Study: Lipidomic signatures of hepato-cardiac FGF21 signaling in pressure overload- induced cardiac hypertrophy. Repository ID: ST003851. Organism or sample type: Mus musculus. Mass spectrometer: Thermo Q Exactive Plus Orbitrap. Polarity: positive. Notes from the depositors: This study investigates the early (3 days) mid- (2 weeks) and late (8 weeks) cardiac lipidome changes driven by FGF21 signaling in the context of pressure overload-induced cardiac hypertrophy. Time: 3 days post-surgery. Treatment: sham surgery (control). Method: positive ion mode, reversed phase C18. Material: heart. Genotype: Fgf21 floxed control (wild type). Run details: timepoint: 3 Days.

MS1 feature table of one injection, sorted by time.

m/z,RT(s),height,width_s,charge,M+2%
629.1169,564,2.2e5,11,-,-
629.4516,564,1.1e5,23,-,-
229.2271,564,7.1e4,10,-,-
378.2480,564,7.0e4,10,-,-
789.5920,565,5.7e5,5,-,-
942.6688,565,1.1e5,15,-,-
728.6042,565,1.0e5,11,-,-
790.5373,565,9.9e4,6,-,-
184.0731,566,1.9e6,10,-,-
171.1489,566,6.6e5,47,-,-
876.6588,566,1.7e5,20,-,-
195.1224,566,1.7e5,8,-,-
775.6065,566,8.0e4,4,-,-
856.5610,567,1.0e5,7,-,-
302.3048,567,8.3e4,16,-,-
542.5653,567,7.9e4,30,-,-
780.5559,568,5.0e5,16,1,-
808.6198,568,2.5e5,17,1,-
856.6844,568,2.0e5,9,-,-
625.6439,568,1.1e5,17,-,-
816.5736,568,1.1e5,15,-,-
889.5255,568,1.0e5,14,-,-
297.2419,568,9.6e4,16,-,-
441.3610,568,7.2e4,9,-,-
632.5250,568,7.2e4,9,-,-
794.6041,569,1.7e6,15,1,14
840.5874,569,4.0e5,14,1,-
903.6783,569,1.0e5,22,-,-
412.7770,569,8.9e4,5,-,-
798.0921,570,1.4e5,8,-,-
472.0890,570,1.3e5,21,-,-
802.5714,570,1.3e5,18,-,-
196.7714,570,1.2e5,12,-,-
787.3266,570,1.1e5,14,-,-
584.4734,570,8.6e4,23,-,-
183.1014,570,8.1e4,21,-,-
155.0102,570,7.2e4,22,-,-
196.7740,570,2.9e5,10,-,-
1201.8799,570,2.3e5,10,2,-
577.5187,570,2.0e5,11,-,-
150.1275,572,2.3e5,78,-,-
844.6204,572,1.8e5,12,1,-
607.3789,572,1.6e5,9,-,-
756.5548,572,1.6e5,15,-,-
785.8755,572,1.4e5,13,-,-
831.5726,572,1.2e5,22,-,-
337.2730,572,1.0e5,24,-,-
876.5708,572,1.0e5,14,-,-
815.5586,572,1.0e5,13,-,-
185.9832,572,9.8e4,26,-,-
238.2274,572,9.8e4,23,-,-
1449.0450,572,9.7e4,4,1,-
369.4278,572,9.0e4,60,-,-
1190.3883,572,7.1e4,6,-,-
809.0806,573,1.7e5,13,-,-
1207.8574,573,1.6e5,11,2,-
740.5213,573,1.4e5,17,-,-
195.1224,573,1.3e5,9,-,-
608.3817,573,1.2e5,11,-,-
328.1960,573,1.1e5,16,-,-
432.2799,573,1.0e5,26,-,-
608.3949,573,9.8e4,11,-,-
667.5294,573,9.0e4,7,-,-
684.5563,574,1.6e6,9,1,-
171.1853,574,9.1e5,10,-,-
1342.9255,574,8.5e5,9,1,50
830.6376,574,3.1e5,22,1,-
791.6115,574,2.3e5,23,-,-
152.0619,574,2.3e5,7,-,-
1201.3790,574,2.1e5,10,1,-
628.7821,574,2.1e5,10,-,-
240.2431,574,1.9e5,239,-,-
1325.8999,574,1.9e5,8,1,-
1384.9722,574,1.8e5,6,1,32
153.0696,574,1.4e5,8,-,-
706.4952,574,1.2e5,9,-,-
1471.0265,574,1.1e5,7,-,-
762.5614,574,9.2e4,9,-,-
192.0648,574,8.0e4,8,-,-
275.2769,574,7.4e4,12,-,-
778.5552,575,1.6e6,9,1,-
169.1697,575,1.1e6,68,-,-
694.4953,575,7.1e5,10,1,13
824.5562,575,6.6e5,15,1,-
1370.9578,575,5.9e5,6,1,32
171.1489,575,5.7e5,13,-,-
685.4349,575,5.3e5,8,1,-
327.0774,575,4.5e5,9,1,-
792.6013,575,3.9e5,7,1,-
809.6499,575,3.7e5,19,-,-
797.5880,575,3.1e5,16,-,-
251.0462,575,1.8e5,9,-,-
183.0779,575,8.1e4,52,-,-
578.5226,575,7.3e4,15,-,-
167.1542,576,1.5e6,357,-,-
844.6530,576,1.5e6,20,1,16
607.3912,576,2.2e5,9,-,-
184.1807,576,1.7e5,332,-,-
233.0358,576,1.3e5,7,-,-
919.7092,576,1.1e5,19,-,-
